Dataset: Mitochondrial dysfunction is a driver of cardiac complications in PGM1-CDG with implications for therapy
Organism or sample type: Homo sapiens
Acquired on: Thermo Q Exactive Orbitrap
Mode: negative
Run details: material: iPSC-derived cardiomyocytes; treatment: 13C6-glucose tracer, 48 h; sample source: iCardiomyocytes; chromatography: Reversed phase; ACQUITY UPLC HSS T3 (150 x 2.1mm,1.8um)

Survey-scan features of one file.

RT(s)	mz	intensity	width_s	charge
1490	156.103	7.8e7	14	1
1490	87.045	2.1e7	14	-
1492	311.197	1.8e7	12	1
1494	130.944	1.8e7	2	-
1494	298.202	2.7e7	14	1
1497	141.017	2.2e7	14	-
1498	115.921	3.7e7	12	-
1498	130.944	1.9e7	3	-
1501	141.092	1.7e7	4	-
1502	130.944	2.0e7	3	-
1502	87.045	2.0e7	9	-
1505	280.191	4.8e7	17	1
1505	115.921	4.0e7	3	-
1507	141.092	7.6e7	16	1
1511	115.921	3.4e7	3	-
1514	115.921	3.9e7	6	-
1516	87.045	2.1e7	9	-
1520	141.092	3.3e7	16	-
1523	87.045	3.0e7	3	-
1525	240.160	1.2e8	11	1
1525	87.045	3.3e7	2	-
1525	212.075	2.3e7	47	-
1528	87.045	3.2e7	10	-
1532	141.017	2.2e7	10	-
1534	282.207	3.0e7	26	1
1534	342.228	2.6e7	14	1
1538	141.017	2.3e7	6	-
1539	115.921	2.7e7	2	-
1541	87.045	2.2e7	6	-
1542	115.921	3.3e7	6	-
1544	87.045	2.1e7	7	-
1550	141.017	2.4e7	10	1
1559	115.921	3.5e7	7	-
1559	87.045	2.1e7	13	-
1561	141.017	2.2e7	5	-
1563	115.921	3.4e7	2	-
1566	224.165	7.3e7	14	1
1566	115.921	3.3e7	3	-
1566	385.270	3.1e7	11	1
1571	115.921	3.5e7	11	-
1571	141.017	2.4e7	13	-
1571	130.944	1.8e7	19	-
1574	87.045	2.1e7	18	-
1576	198.186	3.6e7	11	1
1577	141.017	2.2e7	4	-
1579	293.175	4.3e7	12	1
1584	141.017	2.2e7	6	-
1585	343.259	2.0e7	16	1
1587	141.017	2.2e7	3	-
1587	87.045	2.0e7	6	-
1587	130.944	2.0e7	58	-
1591	399.322	2.0e7	17	1
1592	115.921	3.4e7	2	-
1593	212.075	2.6e7	63	-
1597	353.243	2.0e7	10	1
1598	280.191	4.2e7	18	1
1598	212.075	2.5e7	2	-
1598	87.045	2.0e7	12	-
1599	348.265	4.2e7	13	1
1606	341.243	2.4e7	14	1
1608	115.921	2.8e7	3	-
1610	87.045	2.0e7	4	-
1612	115.921	3.6e7	5	-
1614	265.228	4.0e7	11	1
1614	87.045	2.0e7	4	-
1616	115.921	3.4e7	9	-
1617	212.075	2.7e7	21	-
1617	141.017	2.1e7	44	-
1619	268.191	1.7e7	17	1
1620	87.045	2.3e7	23	-
1620	367.259	2.3e8	11	1
1621	87.045	2.2e7	2	-
1625	115.921	2.9e7	2	-
1632	326.306	9.7e7	11	1
1633	280.191	2.0e7	20	-
1635	115.921	3.4e7	5	-
1638	399.322	3.6e7	16	1
1639	115.921	3.5e7	5	-
1641	87.045	2.0e7	3	-
1641	342.228	3.1e7	14	1
1644	87.045	2.0e7	13	-
1645	115.921	3.4e7	3	-
1645	230.176	3.1e7	11	1
1646	115.921	3.6e7	4	-
1651	115.921	3.5e7	8	-
1651	130.944	1.8e7	3	-
1653	130.944	1.8e7	3	-
1657	141.017	1.9e7	20	-
1658	115.921	3.1e7	5	-
1664	326.306	4.1e7	14	1
1665	282.207	9.2e7	10	1
1665	115.921	3.2e7	17	-
1665	212.075	3.0e7	48	-
1665	87.045	2.2e7	28	-
1665	312.217	1.8e7	16	1
1672	115.921	2.9e7	3	-
1676	115.921	2.8e7	6	-
1679	212.075	3.3e7	13	-
1684	212.075	3.3e7	7	-
1684	115.921	2.7e7	2	-
1684	87.045	1.9e7	10	-
1691	282.207	1.6e8	11	1
1691	342.227	7.8e7	11	1
1691	142.124	2.4e7	11	1
1691	141.017	1.7e7	18	-
1692	115.921	2.9e7	5	-
1696	284.222	2.7e7	16	1
1696	87.045	2.0e7	17	-
1696	344.243	2.1e7	16	1
1697	115.921	2.9e7	5	-
1698	130.944	1.7e7	13	-
1700	212.075	3.2e7	18	-
1702	115.921	2.9e7	9	-
1711	87.045	1.9e7	6	-
1713	326.233	1.4e8	14	1
1715	115.921	3.0e7	13	-
1716	212.075	3.4e7	10	-
1719	265.147	4.0e7	9	1
1719	327.236	2.0e7	6	-
1719	130.944	1.6e7	6	-
1720	87.045	2.0e7	9	-
1727	115.921	2.8e7	3	-
1729	115.921	2.9e7	3	-
1732	115.921	2.7e7	4	-
1733	297.152	3.0e7	12	1
1736	87.045	2.0e7	9	-
1736	115.921	2.8e7	3	-
1737	212.075	3.7e7	30	-
1740	87.045	1.9e7	3	-
1743	87.045	2.0e7	6	-
1747	87.045	1.8e7	3	-
1755	328.248	2.7e7	11	1
1758	115.921	2.8e7	8	-
1759	87.045	1.9e7	9	-
1759	115.921	2.7e7	3	-
1761	311.168	8.2e7	11	1
1763	115.921	2.9e7	3	-
1766	212.075	3.9e7	17	-
1767	87.045	2.0e7	8	-
1772	210.150	1.9e7	18	-
1773	115.921	2.2e7	3	-
1773	87.045	1.9e7	13	-
1775	222.315	1.7e7	6	1
1781	212.075	4.2e7	26	-
1785	87.045	1.7e7	2	-
1786	325.183	5.3e7	12	1
1789	115.921	2.3e7	3	-
1791	115.921	2.2e7	3	-
1792	344.243	2.7e7	12	1
1796	212.075	4.5e7	28	-
1796	87.045	1.9e7	16	-
1799	115.921	1.8e7	5	-
1805	115.921	2.1e7	2	-
1806	115.921	2.0e7	3	-
1806	87.045	1.8e7	3	-
1808	339.199	2.5e7	12	1
1812	400.306	2.3e7	10	1
1812	115.921	2.1e7	12	-
1820	87.045	1.8e7	5	-
1822	115.921	1.6e7	13	-
1824	212.075	4.5e7	3	-
1830	87.045	1.8e7	7	-
1832	212.075	4.8e7	12	-
1840	212.075	4.9e7	6	-
1840	438.359	1.7e7	9	1
1842	254.371	2.6e8	2	-
1842	253.364	6.1e7	2	-
1843	427.390	1.7e7	12	1
1844	212.075	4.9e7	4	1
1846	254.371	1.9e9	3	1
1846	253.365	4.9e8	3	-
1847	87.045	1.9e7	23	-
1848	254.371	2.5e9	10	1
1848	509.750	1.6e8	9	1
1848	507.737	3.0e7	8	-
1848	314.392	3.0e7	12	1
1848	473.283	1.7e7	7	1
1849	253.365	7.4e8	10	1
1849	252.358	1.4e8	11	1
1849	508.743	8.9e7	8	-
1849	251.352	3.3e7	11	-
1849	115.921	2.8e7	14	-
1858	115.921	2.3e7	14	-
1860	212.075	5.1e7	16	-
1861	87.045	1.8e7	71	-
1865	438.359	3.7e7	11	1
1871	427.390	2.2e7	11	1
1872	115.921	2.2e7	10	-
1879	115.921	1.9e7	3	-
1886	115.921	2.0e7	8	-
1896	212.075	5.3e7	34	-
1906	212.075	5.1e7	5	-
1913	115.921	1.8e7	5	-
1917	212.075	5.3e7	9	-
1918	391.288	2.5e7	261	1
1922	115.921	2.0e7	3	-
1924	212.075	5.3e7	3	-
1924	255.233	2.0e8	3	-
1926	212.075	5.3e7	3	-
1927	255.233	3.3e8	9	1
